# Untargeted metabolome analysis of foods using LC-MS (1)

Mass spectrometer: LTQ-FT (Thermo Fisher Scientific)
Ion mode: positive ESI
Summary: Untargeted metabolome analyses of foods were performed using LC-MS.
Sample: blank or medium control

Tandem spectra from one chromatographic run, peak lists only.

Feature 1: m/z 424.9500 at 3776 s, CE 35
233.7639 237
280.8729 119
283.6992 113
295.2462 217
320.3459 92
347.1415 65
352.9530 236
363.3286 120
375.1748 92
379.3824 120
381.3817 127
389.3447 258
407.4484 999

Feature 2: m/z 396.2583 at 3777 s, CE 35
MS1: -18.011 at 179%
134.0167 60
165.1334 70
216.0408 51
313.2481 41
339.3630 51
355.3419 56
378.3107 999
379.3119 105

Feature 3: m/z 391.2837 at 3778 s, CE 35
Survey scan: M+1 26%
149.0487 700
150.0441 460
151.1821 278
153.1404 181
163.0634 163
167.1220 674
167.9054 146
243.0640 228
280.0986 853
286.3561 165
289.9352 159
306.1184 179
308.2019 209
310.1050 157
321.0631 171
332.2733 252
334.2896 309
343.3141 524
350.7289 189
357.0994 398
360.7191 168
374.1853 999

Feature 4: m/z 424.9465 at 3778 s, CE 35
149.0940 135
177.0705 111
258.0100 233
267.3349 326
293.2393 348
308.0512 157
309.1266 204
331.3502 105
350.1040 148
351.3433 153
356.7769 110
360.0797 215
361.0923 238
365.2736 159
367.4125 103
368.2315 150
379.2627 306
389.3965 213
394.3536 162
394.9817 222
406.2858 699
407.3125 999

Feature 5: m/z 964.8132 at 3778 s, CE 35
297.2134 999

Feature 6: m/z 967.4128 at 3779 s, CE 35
865.0192 608
897.9056 999
960.8150 450

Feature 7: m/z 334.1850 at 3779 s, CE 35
113.1113 946
147.0218 623
154.9709 947
267.3043 538
285.1013 829
288.2379 865
299.0660 999
316.9662 897

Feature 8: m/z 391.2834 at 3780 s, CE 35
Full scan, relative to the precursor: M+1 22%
137.1150 98
140.0836 104
148.9843 999
149.9843 355
167.0337 190
167.9417 116
179.1567 103
189.0142 96
213.1879 159
247.1425 150
269.0872 148
271.2482 92
279.0592 317
280.0571 489
320.0752 92
338.9766 97
343.2487 336
351.3092 93
356.1920 269
361.2326 111
374.1945 406
375.4011 153

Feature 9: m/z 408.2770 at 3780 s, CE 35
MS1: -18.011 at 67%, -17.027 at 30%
170.9860 392
351.1540 374
362.0656 185
390.8517 999

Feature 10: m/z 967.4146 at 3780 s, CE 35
275.1796 129
763.2226 999
891.8091 450
923.2773 378

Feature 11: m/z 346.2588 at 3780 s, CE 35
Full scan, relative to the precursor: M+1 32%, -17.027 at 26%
122.9827 73
137.1266 58
161.1599 100
183.0894 95
185.1333 129
204.2329 60
223.1040 197
235.2383 138
239.0801 180
241.2759 75
269.0820 176
275.2020 180
283.0219 80
297.0339 92
303.0223 115
304.9892 69
311.1379 169
314.3776 58
315.0271 195
328.2587 999
329.1483 203
337.9095 78

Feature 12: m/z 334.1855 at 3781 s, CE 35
97.0448 785
116.9256 721
123.0112 836
149.0768 750
155.1988 947
157.0894 451
169.0346 285
203.9375 286
242.7397 378
283.8394 219
286.9158 515
288.7654 957
317.1791 999

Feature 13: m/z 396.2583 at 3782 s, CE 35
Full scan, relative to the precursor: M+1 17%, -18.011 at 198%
114.9382 87
297.3628 122
308.1520 671
355.3140 184
378.2174 999
379.2773 700

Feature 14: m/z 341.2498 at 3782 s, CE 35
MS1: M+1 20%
189.0538 43
295.2663 54
323.2752 999

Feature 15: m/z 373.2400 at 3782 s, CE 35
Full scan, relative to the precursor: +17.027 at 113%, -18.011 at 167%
272.9799 45
277.1100 58
297.2815 71
311.2251 50
332.2930 100
337.2493 220
341.9633 63
355.2359 999
358.0806 112

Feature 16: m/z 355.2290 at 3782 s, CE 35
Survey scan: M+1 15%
139.1113 42
189.1345 45
267.0880 74
271.0748 116
301.2307 45
313.8958 526
327.2071 103
337.2500 999

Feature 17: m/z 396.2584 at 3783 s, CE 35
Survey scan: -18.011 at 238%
150.0093 50
175.0439 182
177.0524 66
204.1342 61
208.0923 84
233.9144 88
297.2634 62
355.4294 105
378.2331 999
379.4418 49

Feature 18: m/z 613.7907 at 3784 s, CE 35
371.1946 726
415.0668 999

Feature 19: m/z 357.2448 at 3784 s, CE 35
263.2168 69
321.2878 154
339.2103 999
348.2442 57

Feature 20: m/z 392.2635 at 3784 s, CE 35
138.9849 136
149.0713 999
150.0555 469
150.9707 167
167.0339 163
168.0890 130
171.1960 46
185.0432 64
227.1217 66
247.1739 106
274.9666 73
279.8489 482
320.2543 111
329.1428 81
334.0833 47
334.6913 118
343.2350 739
348.1742 262
350.7812 145
356.6502 233
374.2603 752
375.1283 219

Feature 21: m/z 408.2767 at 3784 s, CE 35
154.8029 213
214.8805 243
258.9454 545
358.9763 861
371.2754 183
377.3505 869
390.4818 386
391.2770 999

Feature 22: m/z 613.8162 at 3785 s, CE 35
286.9399 195
313.2660 155
315.8946 97
328.8751 347
399.2623 247
401.3860 86
415.1368 347
465.2739 255
473.3742 156
490.2841 276
517.7087 156
533.6542 258
550.2999 236
552.4630 245
577.5961 401
584.0532 568
595.2330 360
596.4376 200
597.4267 502
599.8463 635
602.5643 999
610.0996 227

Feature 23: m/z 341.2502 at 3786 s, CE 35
323.2094 999
331.6799 63

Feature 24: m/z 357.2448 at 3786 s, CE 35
310.3140 41
339.2004 999

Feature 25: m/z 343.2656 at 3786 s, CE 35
225.2631 46
251.1034 42
325.3492 999

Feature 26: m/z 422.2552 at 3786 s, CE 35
124.9407 102
132.9555 172
139.0674 135
183.1659 107
201.1052 123
239.0661 193
261.3013 200
265.3312 173
297.0842 156
337.2907 288
351.2506 409
357.3815 147
359.3427 188
364.2636 214
369.0079 207
373.0619 295
387.0545 999
391.0232 260
394.1263 147
403.2934 118
404.8195 823
413.9134 338

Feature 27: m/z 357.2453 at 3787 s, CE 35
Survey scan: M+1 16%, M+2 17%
263.1227 62
311.1688 57
339.3115 999

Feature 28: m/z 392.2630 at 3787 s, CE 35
132.9151 183
140.9700 212
149.0540 999
150.0041 130
179.0904 81
196.9712 75
216.8205 141
276.9005 91
280.1294 293
292.8627 605
325.0029 113
338.1395 68
342.8259 243
361.0030 343
374.2287 339
375.3848 134

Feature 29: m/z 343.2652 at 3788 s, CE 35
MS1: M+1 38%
325.2244 999

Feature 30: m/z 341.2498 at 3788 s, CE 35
323.3033 999

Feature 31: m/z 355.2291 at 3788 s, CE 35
160.8043 59
225.1256 76
297.1009 47
309.1684 123
312.2685 42
313.9178 122
319.2219 68
337.1563 999

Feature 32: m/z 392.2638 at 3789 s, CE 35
120.9269 177
149.1887 676
156.0350 999
157.1963 423
167.0810 828
213.1926 398
214.8630 177
225.1795 125
253.0630 242
266.2083 214
278.9785 935
280.0492 705
305.2401 138
314.8430 151
325.3563 388
374.4124 931
375.3480 177

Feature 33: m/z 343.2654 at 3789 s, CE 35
213.2122 46
225.1779 55
243.2526 100
307.7150 220
325.2459 999

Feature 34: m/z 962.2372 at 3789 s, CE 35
905.5043 313
930.9105 999
947.1018 531

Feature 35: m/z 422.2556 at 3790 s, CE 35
137.1078 111
146.8092 150
211.0139 117
261.1866 245
265.1375 310
267.1967 230
270.9095 225
273.1088 116
277.0557 160
279.0186 303
283.0989 135
297.2041 185
337.2097 188
351.1735 129
359.3156 305
369.3811 163
377.0925 312
386.7391 493
404.1484 999
405.2533 628
406.1208 155
412.3736 441

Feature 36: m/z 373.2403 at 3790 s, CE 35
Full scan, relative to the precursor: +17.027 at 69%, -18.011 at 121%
166.1642 41
189.1382 60
265.2591 123
278.3300 84
279.2714 119
281.3182 83
283.2426 58
284.7182 189
301.3699 66
330.9206 107
332.7418 110
341.9903 106
344.2063 185
355.3694 999

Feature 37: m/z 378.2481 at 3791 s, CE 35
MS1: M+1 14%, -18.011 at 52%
108.9931 128
111.0744 112
127.1022 456
131.0257 150
135.1532 207
140.9143 110
145.1280 126
149.1130 95
157.1416 96
161.0858 120
163.0961 115
185.0676 265
203.0862 413
207.0607 171
221.2019 266
239.1171 264
262.2772 292
293.1882 99
336.6748 237
342.9098 999
360.2270 935
361.1158 808

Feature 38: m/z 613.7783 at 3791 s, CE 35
346.2325 440
379.2280 309
415.3146 799
421.0325 234
455.3629 321
509.2145 278
517.0728 204
559.6404 535
567.5768 588
575.3674 999
595.1913 553
596.7803 999

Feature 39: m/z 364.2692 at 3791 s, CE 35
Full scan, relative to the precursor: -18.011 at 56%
111.1327 358
149.1497 312
179.1635 165
192.7700 763
241.1682 348
307.2784 189
312.9380 395
319.1480 413
320.7869 165
328.8261 916
346.4152 999

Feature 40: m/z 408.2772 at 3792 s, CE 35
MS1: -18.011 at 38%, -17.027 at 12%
130.8307 235
132.9676 77
139.0062 82
201.1796 241
213.1820 105
235.1800 97
254.9451 235
265.2412 220
277.8376 170
292.3421 216
295.3566 287
320.0896 214
327.1395 134
337.2203 81
341.1945 282
351.8578 245
355.1637 152
361.0285 153
363.1922 77
377.1967 109
390.4714 999
391.2861 963

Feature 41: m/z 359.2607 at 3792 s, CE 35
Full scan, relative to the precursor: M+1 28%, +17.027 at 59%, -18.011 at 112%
247.1259 48
251.2319 73
310.0275 45
313.1489 61
323.1701 159
341.3026 999
343.8171 48

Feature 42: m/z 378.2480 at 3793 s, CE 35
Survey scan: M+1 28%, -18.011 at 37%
113.1200 93
139.0167 215
154.9197 52
175.0658 110
248.8798 48
251.1969 52
289.1018 238
293.0455 80
343.0534 568
360.1097 999
361.0989 762

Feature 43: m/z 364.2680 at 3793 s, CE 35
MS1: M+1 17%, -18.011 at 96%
110.9836 258
117.0231 396
146.8704 179
153.0673 916
201.0974 335
209.2275 725
217.1213 304
227.1249 286
235.0383 241
243.9107 367
275.9065 878
279.2730 988
296.9694 759
332.9587 319
347.2842 999

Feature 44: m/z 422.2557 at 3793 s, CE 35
178.1311 337
182.1103 369
198.7721 261
265.1965 299
266.8091 220
275.2290 217
281.1761 282
299.3263 449
319.0355 519
333.1339 399
337.1600 999
341.3443 417
354.9923 359
368.9431 477
376.0234 384
381.3386 431
386.1772 766
387.2799 360
391.0478 263
403.3606 267
404.3502 643
405.0578 321

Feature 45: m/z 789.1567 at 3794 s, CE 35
572.4268 408
605.2079 845
674.9802 214
752.9551 999
772.4598 381

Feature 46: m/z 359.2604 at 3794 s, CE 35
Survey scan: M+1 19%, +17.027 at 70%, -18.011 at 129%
247.0108 63
265.1557 127
310.0867 58
313.1949 84
323.2668 122
331.6762 45
341.2362 999
342.3885 46

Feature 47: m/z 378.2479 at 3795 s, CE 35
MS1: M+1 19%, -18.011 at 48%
125.0869 203
134.8775 274
145.1053 241
157.0761 188
164.9962 295
203.1467 336
205.0459 356
216.9775 666
221.0572 194
275.8238 180
289.0579 539
292.0445 302
293.2134 668
309.2535 188
314.9550 300
328.9284 277
330.3954 276
343.2884 592
346.8382 393
358.2937 200
359.9594 999
361.0678 636

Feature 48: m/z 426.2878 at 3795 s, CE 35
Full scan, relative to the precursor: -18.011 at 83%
143.1319 41
152.9457 78
171.0433 74
173.2207 50
215.2558 54
227.1023 46
239.0670 205
300.1822 106
313.0098 122
323.3243 82
336.0331 110
339.2921 137
345.8945 151
363.1903 54
384.8559 183
408.0529 999
409.4610 248

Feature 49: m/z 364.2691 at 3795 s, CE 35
157.0722 416
167.1359 115
169.0390 272
175.0716 193
179.1978 81
195.1649 386
196.8329 278
219.0554 192
238.1867 177
259.2123 276
291.7394 421
320.7559 73
322.7526 64
329.3856 139
346.0494 999
347.1798 956
352.2758 235

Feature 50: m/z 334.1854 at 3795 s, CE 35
101.0301 404
107.0448 185
108.9480 140
123.1670 143
127.1505 242
165.2084 223
166.8468 255
168.9263 356
186.9278 110
190.9073 141
194.0589 224
197.1990 200
203.0845 104
206.1429 209
209.0441 299
216.1223 503
239.1759 226
282.8893 162
288.3358 500
292.8602 431
316.0322 686
317.0588 999

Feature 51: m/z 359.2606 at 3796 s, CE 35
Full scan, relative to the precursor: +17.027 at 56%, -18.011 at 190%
132.0498 86
254.9057 101
284.8724 59
323.1611 215
327.7374 102
329.8268 55
330.8910 51
341.2688 999
350.1130 358

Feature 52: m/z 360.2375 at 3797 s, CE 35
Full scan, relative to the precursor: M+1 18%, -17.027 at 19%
153.1152 69
155.0612 123
167.0676 51
179.2127 147
186.9700 133
187.9183 71
194.9355 112
198.9069 107
213.1330 156
249.1376 161
255.2190 103
265.1950 87
271.0414 83
272.1377 47
286.2473 223
289.1074 440
310.6738 64
316.0767 50
319.2056 47
324.7368 999
341.7824 609
343.1463 144

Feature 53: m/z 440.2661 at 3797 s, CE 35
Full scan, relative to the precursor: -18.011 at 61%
140.8398 103
165.1180 134
220.9196 234
228.9986 320
231.0282 145
253.7943 237
259.2231 155
288.1450 96
306.2702 191
339.4136 184
346.0118 167
352.9889 682
380.1768 155
383.6588 202
396.3715 113
402.1423 242
404.3705 107
405.2994 154
409.9833 311
421.4986 610
422.2389 999
423.0285 716

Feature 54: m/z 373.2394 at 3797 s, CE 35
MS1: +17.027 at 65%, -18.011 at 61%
191.1253 78
210.9628 139
227.0913 60
233.1044 118
245.2903 59
279.2853 376
311.3752 278
323.9791 56
327.1521 107
330.2184 75
331.6567 157
332.3020 127
337.0384 56
338.2289 75
339.3726 103
341.2785 129
355.2385 999

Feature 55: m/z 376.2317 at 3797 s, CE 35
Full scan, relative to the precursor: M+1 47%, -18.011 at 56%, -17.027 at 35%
164.9541 87
179.1811 67
194.0000 111
220.8964 70
232.9785 95
237.0104 89
264.1447 66
273.1666 82
295.0444 68
301.9157 91
309.1810 106
319.8431 72
322.9173 71
327.2967 999
335.0126 85
340.2689 199
341.2702 189
345.1726 112
357.6731 145
358.4102 428
359.3195 375
361.2646 75

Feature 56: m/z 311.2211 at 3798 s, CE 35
148.8842 62
251.2368 81
293.2035 999

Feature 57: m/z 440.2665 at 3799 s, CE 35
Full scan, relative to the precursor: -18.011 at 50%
131.0228 131
143.0353 120
239.0992 78
241.2813 131
277.3237 225
296.1716 247
312.1668 183
353.2518 100
390.9676 139
422.3387 999

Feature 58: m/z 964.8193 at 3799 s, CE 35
927.6638 683
929.0964 229
934.1448 999
946.3469 268
954.6468 329

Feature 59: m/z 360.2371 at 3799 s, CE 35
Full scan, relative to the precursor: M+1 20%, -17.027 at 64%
188.8913 130
197.1231 204
219.1472 135
221.0031 370
224.9380 496
232.9984 140
239.2396 170
249.0202 123
263.2226 326
267.2004 147
271.2245 371
289.0991 355
292.9977 285
307.1218 224
310.7316 231
311.6744 174
325.0319 564
328.7827 150
340.2307 318
341.2780 157
342.4006 917
343.1839 999

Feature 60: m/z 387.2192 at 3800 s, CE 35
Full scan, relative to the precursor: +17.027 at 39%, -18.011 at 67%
171.1031 78
179.1105 85
183.1091 53
201.2220 88
265.9973 59
275.0039 82
277.2338 108
295.1213 92
312.3550 48
327.3019 58
329.0043 185
343.2181 73
346.3604 88
346.9980 49
356.2235 88
369.2527 999
369.9712 53

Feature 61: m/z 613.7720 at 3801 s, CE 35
285.8740 686
295.1456 576
396.9751 173
456.1669 243
483.5900 196
497.2681 713
517.8849 194
524.3468 467
551.1562 129
565.1852 140
578.3156 375
585.7677 251
590.4218 999
596.3155 417

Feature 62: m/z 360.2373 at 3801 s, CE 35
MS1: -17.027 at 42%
132.9987 102
175.1210 101
179.0064 105
183.1407 187
184.8966 94
207.0461 126
218.8586 123
251.2448 196
257.0555 167
267.2562 64
271.2283 503
277.1007 77
289.2775 287
298.0444 160
307.2491 73
310.9760 95
315.2249 175
324.7733 746
325.3952 145
329.2918 123
342.2001 670
343.1612 999

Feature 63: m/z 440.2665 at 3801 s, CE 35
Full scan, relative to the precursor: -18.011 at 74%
130.9560 155
183.0875 140
207.1519 262
259.2910 79
294.8928 127
301.2916 338
338.0327 652
349.8740 291
351.4052 85
353.3593 505
360.7676 109
366.0618 182
366.9339 169
371.3968 312
379.3190 247
386.8543 168
390.9786 126
394.4118 368
396.9294 276
422.4020 692
423.4403 999
435.2841 250
